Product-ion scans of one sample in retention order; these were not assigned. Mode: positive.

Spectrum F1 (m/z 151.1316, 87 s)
strong (>30%): 135.105
medium (5-30%): 105.071 106.065 108.054 110.013 110.971 120.082 123.013 128.984 132.004 133.009 134.097 134.999 136.106 145.133
weak (<5%): 90.974 105.012 111.009 118.065 122.015 124.018 128.030 134.937 149.105

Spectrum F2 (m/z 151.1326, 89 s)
strong (>30%): 134.097 135.103 151.130
medium (5-30%): 93.059 100.988 105.055 106.058 107.071 110.007 110.974 116.932 116.971 117.063 119.072 120.078 131.998 134.944 136.107 139.067

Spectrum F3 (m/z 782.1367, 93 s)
strong (>30%): 144.080 161.106
medium (5-30%): 145.084 162.110 622.025 623.039
weak (<5%): 92.028 115.057 117.069 298.122 332.230 442.365 522.894 539.988 555.015 558.030 622.133 644.027 645.029 760.959

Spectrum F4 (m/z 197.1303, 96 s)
strong (>30%): 153.067 197.128
medium (5-30%): 98.060 103.051 106.999 113.941 116.939 121.991 122.952 125.073 127.998 128.947 134.942 136.051 137.987 141.135 143.076 144.154 151.113 154.942 156.080 156.970 158.957 158.983 159.043 167.039 169.136 170.106 174.976 176.018 176.052 178.979 180.968 189.004 192.979 195.090

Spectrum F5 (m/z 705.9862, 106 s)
strong (>30%): 644.003 705.976
medium (5-30%): 225.056 261.057 273.053 274.928 279.061 313.075 325.884 329.960 331.205 353.861 425.189 455.976 458.964 499.277 500.303 505.963 506.684 517.992 518.435 533.037 542.066 543.675 552.846 555.962 562.013 582.012 602.012 614.980 633.071 638.989 643.913 645.011 646.031 663.990

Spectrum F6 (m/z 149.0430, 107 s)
strong (>30%): 134.095 135.105
medium (5-30%): 91.052 95.072 103.057 106.008 120.080 122.097 123.051 128.984 132.006 133.087 134.067 135.139 136.014 136.104 137.103 140.035

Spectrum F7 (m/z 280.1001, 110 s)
strong (>30%): 126.018 131.086 147.093 155.085 161.940 177.062 181.086 182.933 183.036 192.023 193.028 193.995 195.906 201.020 201.045 202.052 209.134 216.862 219.113 227.031 229.054 231.957 233.129 237.047 239.942 240.090 241.217 243.957 247.232 261.124 262.129 263.022 263.138 264.130 276.792

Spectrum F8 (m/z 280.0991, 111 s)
strong (>30%): 260.109 261.124 275.975 280.097
medium (5-30%): 132.070 136.998 141.976 148.096 151.108 153.064 155.082 175.150 182.108 191.990 192.087 194.963 198.929 202.014 209.036 209.182 219.113 221.082 222.075 223.004 227.964 231.209 234.123 237.933 239.082 239.895 240.997 257.021 259.048 262.935 264.088 278.184

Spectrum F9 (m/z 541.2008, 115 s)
strong (>30%): 317.079 335.093 345.078 347.080 363.087
medium (5-30%): 112.077 138.090 149.894 170.993 197.003 235.982 243.954 254.999 271.100 281.103 283.104 299.086 304.014 316.082 318.085 320.952 332.218 342.057 343.072 346.077 346.156 361.127 364.089 365.885 367.073 452.146 465.201 469.154 492.172 493.317 511.166

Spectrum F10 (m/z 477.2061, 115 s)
strong (>30%): 271.098 281.078 283.104 289.108 299.090 317.102 477.200
medium (5-30%): 188.108 192.106 195.063 219.112 221.073 235.074 236.080 239.083 240.007 253.085 254.089 256.023 266.100 273.109 282.084 284.104 290.106 300.091 301.108 318.108 322.076 349.156 384.987 387.079 451.255 455.547 456.541 461.227 475.188

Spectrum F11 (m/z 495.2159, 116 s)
strong (>30%): 271.099 281.081 299.093 317.102 465.182 477.200
medium (5-30%): 168.121 177.099 187.015 203.077 238.037 253.077 269.057 271.076 289.046 289.104 297.056 300.096 301.097 301.144 302.099 315.062 318.111 323.113 335.087 335.124 338.118 447.169 450.160 451.166 451.258 459.121 467.163 469.169 478.201 493.168

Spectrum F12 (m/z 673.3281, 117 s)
strong (>30%): 281.080 299.091 317.102 477.200 495.212
medium (5-30%): 253.086 271.094 282.084 289.107 300.094 318.106 478.203 496.214
weak (<5%): 235.074 301.095 302.088 319.104 321.092 335.097 378.157 449.208 479.200 481.196 498.218 499.203

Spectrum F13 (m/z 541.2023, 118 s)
strong (>30%): 283.106
medium (5-30%): 284.108 299.071 317.080 335.091 345.075 346.160 363.086
weak (<5%): 197.126 300.072 301.121 318.082 336.096 346.079 346.662 364.091

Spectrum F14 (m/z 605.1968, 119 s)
strong (>30%): 280.095 299.070 335.091 345.073
medium (5-30%): 211.043 261.125 281.097 300.074 317.080 318.085 336.094 346.081 363.085 364.086 378.156 410.152 410.653 411.152 413.170 559.188
weak (<5%): 136.075 155.087 157.014 193.017 197.126 212.064 232.060 245.080 253.994 257.102 262.120 303.064 313.047 347.082 407.200 560.190

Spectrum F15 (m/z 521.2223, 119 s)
strong (>30%): 261.123
medium (5-30%): 136.075 155.081 262.125
weak (<5%): 107.049 147.044 317.102 477.198 519.222

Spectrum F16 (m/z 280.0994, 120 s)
strong (>30%): 280.097
medium (5-30%): 107.049 108.050 108.081 119.046 126.023 135.078 136.007 136.075 139.142 144.996 149.022 154.013 155.082 162.028 169.012 169.101 175.005 179.182 180.037 211.036 213.043 219.113 220.115 234.114 235.068 237.112 243.112 247.097 249.105 258.052 261.122 265.072 265.098 265.250 271.094

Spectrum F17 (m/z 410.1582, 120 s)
strong (>30%): 280.096
medium (5-30%): 120.049 126.076 136.051 136.075 147.048 155.084 204.976 211.035 212.062 212.100 213.113 214.032 221.053 236.070 243.118 261.122 271.099 275.959 281.100 290.069 297.045 299.070 300.068 317.089 323.157 323.230 326.175 329.112 335.091 335.244 336.098 350.056 361.131 371.103 389.121

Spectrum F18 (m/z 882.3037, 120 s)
strong (>30%): 333.051 335.049 361.049 362.062 380.076 575.152 577.155 621.163 622.181
medium (5-30%): 313.001 315.045 316.045 317.075 326.056 332.060 333.120 334.047 334.087 335.089 336.059 337.058 363.052 381.080 392.029 399.085 422.093 509.323 555.301 576.164 623.174 624.183 626.135 663.144 687.277 687.435 688.347

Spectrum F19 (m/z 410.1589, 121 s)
strong (>30%): 280.098
medium (5-30%): 111.093 136.076 138.055 153.069 223.004 230.009 261.120 264.091 273.109 281.098 282.090 299.069 300.078 317.079 318.084 329.100 335.095 336.099
weak (<5%): 98.060 147.002 155.079 212.065 212.107 235.994 259.038 271.097 280.043 329.053 332.074 337.102 339.242 359.244 371.065 387.208 393.144

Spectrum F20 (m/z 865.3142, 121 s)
strong (>30%): 299.069 335.092 345.075 363.085 605.191 606.190
medium (5-30%): 300.074 317.079 336.089 346.079 347.087 364.091 559.183 560.194 603.171
weak (<5%): 318.081 342.059 365.096 366.094 429.039 448.030 461.038 538.107 539.179 557.169 557.324 561.193 571.174 576.155 577.164 587.123 607.195 609.637 621.200 652.140 703.092

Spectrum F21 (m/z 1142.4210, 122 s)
strong (>30%): 362.065 380.075 622.181 623.181
medium (5-30%): 299.067 363.071 364.068 381.077 383.090 384.069 624.183 882.293 883.302
weak (<5%): 225.020 318.092 331.049 335.047 335.079 337.105 361.051 361.218 363.384 398.084 467.105 559.181 560.190 575.152 577.160 612.141 621.965 626.170 726.701 753.216 884.297 885.313 943.996

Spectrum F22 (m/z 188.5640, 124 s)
strong (>30%): 107.049 159.043 168.049 177.055
medium (5-30%): 98.064 117.960 118.916 128.953 129.025 129.954 132.031 133.037 134.076 134.981 136.000 137.000 137.048 138.024 139.025 139.084 140.956 145.045 146.055 150.038 157.136 165.003 166.007 167.946 168.091 169.054 171.149 175.074 176.044 180.061 181.020 186.061

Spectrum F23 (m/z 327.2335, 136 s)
strong (>30%): 285.279
medium (5-30%): 109.099 117.096 124.038 136.061 138.137 145.118 147.040 151.020 163.145 187.168 188.032 191.180 202.080 207.208 216.036 235.936 241.108 249.263 250.257 251.149 263.907 267.265 268.273 285.105 286.030 286.286 294.957 300.082 303.287 304.289 304.879 325.224 327.235
weak (<5%): 210.217 297.227

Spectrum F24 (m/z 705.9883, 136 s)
strong (>30%): 644.012
medium (5-30%): 275.978 279.141 317.985 345.011 366.906 390.009 394.214 401.203 430.834 455.997 498.000 518.001 522.130 539.983 551.962 566.769 581.996 582.027 582.080 583.050 585.821 599.986 602.019 603.026 611.353 623.036 644.090 645.012 645.646 646.015 657.998 685.970 705.978
weak (<5%): 506.142 552.336

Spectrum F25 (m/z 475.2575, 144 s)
strong (>30%): 249.120 251.080
medium (5-30%): 173.031 250.123 252.087 253.075 267.134 344.124 368.188 368.680 444.532
weak (<5%): 120.082 182.971 195.102 197.072 198.029 227.139 251.177 265.104 267.039 274.100 279.048 304.900 305.022 319.083 328.086 350.004 360.144 371.986 379.690 386.233 388.976 404.042 413.186 427.215 429.212

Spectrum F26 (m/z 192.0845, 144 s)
strong (>30%): 102.998 106.062 109.995 128.107 128.983 133.991 134.097 138.081 140.109 142.051 142.133 142.997 143.059 146.062 146.997 148.035 150.133 152.001 154.031 159.054 160.064 163.061 165.135 166.148 168.072 169.061 170.013 177.031 180.035 181.078 181.136 183.074 187.966 190.010 190.057 190.130

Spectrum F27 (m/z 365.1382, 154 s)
strong (>30%): 365.134
medium (5-30%): 127.010 142.997 161.009 168.982 186.914 192.001 201.105 202.094 203.911 211.859 215.101 220.964 230.040 230.148 239.236 263.955 271.097 281.046 281.083 285.276 297.066 297.870 299.083 307.274 311.956 312.969 317.106 324.237 327.229 347.084 359.231 360.250 363.081 363.130 363.252

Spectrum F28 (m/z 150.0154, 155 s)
strong (>30%): 134.095 135.104
medium (5-30%): 107.005 108.081 108.989 110.976 120.079 132.001 133.007 136.108 138.088 146.990 147.050 148.036 150.015
weak (<5%): 142.142

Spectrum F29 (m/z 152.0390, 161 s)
strong (>30%): 134.096 135.104 150.127
medium (5-30%): 105.069 109.976 110.022 110.982 120.079 122.099 130.040 132.004 135.000 136.110 136.949 137.033 146.050
weak (<5%): 106.062 118.067 145.027 150.009 150.048

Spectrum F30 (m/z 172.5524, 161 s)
strong (>30%): 128.036 137.041 139.057 143.033 144.080 152.036 161.042
medium (5-30%): 98.976 103.014 109.101 109.992 110.023 117.057 121.052 122.013 124.006 125.021 126.026 129.039 130.046 132.002 134.023 135.097 138.050 143.071 144.003 145.085 146.043 150.010 154.946 159.040 159.068 160.991 162.046 170.054 171.047

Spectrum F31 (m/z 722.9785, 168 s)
strong (>30%): 644.004 645.007
medium (5-30%): 130.999 137.987 211.144 301.055 306.877 315.393 339.154 339.925 377.042 402.088 421.925 434.979 441.286 455.980 459.083 491.144 497.214 517.610 531.205 531.962 551.985 574.943 578.910 598.938 620.505 622.015 645.752 675.459 680.947 687.997 697.798 705.988 707.055 719.973

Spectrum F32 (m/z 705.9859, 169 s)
strong (>30%): 644.005 705.979
medium (5-30%): 229.084 243.096 267.062 301.117 301.863 302.874 338.103 363.916 373.196 374.138 408.893 436.982 440.989 467.797 481.437 482.061 486.744 509.111 512.353 517.954 522.954 533.951 544.042 562.027 602.997 619.965 622.041 644.089 645.000 646.010 677.529 677.973 686.004 686.953

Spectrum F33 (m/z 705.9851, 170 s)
strong (>30%): 644.012
medium (5-30%): 268.984 326.117 328.919 367.951 376.119 398.072 438.960 447.074 483.920 492.018 493.891 495.928 497.081 498.004 523.158 524.041 526.427 536.009 557.949 582.015 587.890 590.039 602.016 609.809 622.027 623.284 624.671 631.800 645.014 646.022 664.471 667.496 678.021 682.948 704.005

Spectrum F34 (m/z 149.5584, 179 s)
strong (>30%): 134.094 135.103
medium (5-30%): 89.969 103.944 107.075 108.080 110.009 123.027 124.046 129.043 130.074 132.001 134.863 135.039 135.147 136.105 138.046 141.076 147.055
weak (<5%): 106.060 120.078 122.018 122.064 131.029 131.047 135.942 145.015

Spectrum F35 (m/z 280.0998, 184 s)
strong (>30%): 103.057 107.048 109.101 119.053 120.083 120.998 121.085 125.104 128.046 137.047 137.077 145.049 152.039 159.040 162.089 167.037 168.044 177.054 184.020 188.007 195.092 199.117 209.102 211.026 226.061 235.151 237.103 245.054 248.190 252.068 258.084 261.124 265.096 278.131

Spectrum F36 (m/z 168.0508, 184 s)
strong (>30%): 103.053 105.003 109.061 115.053 116.056 119.081 120.080 121.954 123.005 126.972 128.953 128.987 129.052 135.991 137.049 139.121 142.063 145.044 148.005 150.038 153.096 154.053 155.040 159.044 160.053 166.084 168.048
medium (5-30%): 107.005 110.974 128.853 146.997 160.991

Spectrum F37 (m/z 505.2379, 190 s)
strong (>30%): 267.101 285.112 295.095 313.105 331.118
medium (5-30%): 136.010 154.021 237.102 249.090 250.094 283.092 286.114 296.103 297.130 299.093 303.123 304.120 307.121 310.177 313.050 314.112 315.105 315.125 332.120 335.106 477.240 489.251 495.245 503.209
weak (<5%): 172.027 173.956 288.143 293.103 295.213 333.083 407.662

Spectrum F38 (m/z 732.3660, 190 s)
strong (>30%): 330.095 348.107 522.223 540.231
medium (5-30%): 107.963 194.141 249.092 267.117 283.062 285.113 311.066 312.086 314.944 329.075 331.096 349.107 371.119 426.499 428.862 447.177 458.827 475.203 479.196 493.211 495.206 497.218 520.244 521.203 521.298 523.217 524.216 541.231 542.240 543.226 554.831 732.362

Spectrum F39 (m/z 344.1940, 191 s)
strong (>30%): 105.037 137.072 146.060 149.009 160.033 163.046 164.074 178.022 189.037 194.003 211.146 213.070 233.110 238.935 246.006 255.104 260.022 266.903 269.056 273.109 275.066 275.096 279.005 281.894 282.061 291.122 300.140 301.127 303.130 313.248 315.255 319.122 325.115 325.151 330.093 335.186

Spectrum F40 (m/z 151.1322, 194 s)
strong (>30%): 120.082 134.096 135.104 136.107 151.130
medium (5-30%): 105.034 105.054 106.066 116.975 121.083 122.070 123.055 124.013 128.028 128.989 132.002 137.110
weak (<5%): 111.978 148.106

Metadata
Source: Veillonella oral taxon 158
Instrument: maXis
Sample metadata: material: biofilm extract
Data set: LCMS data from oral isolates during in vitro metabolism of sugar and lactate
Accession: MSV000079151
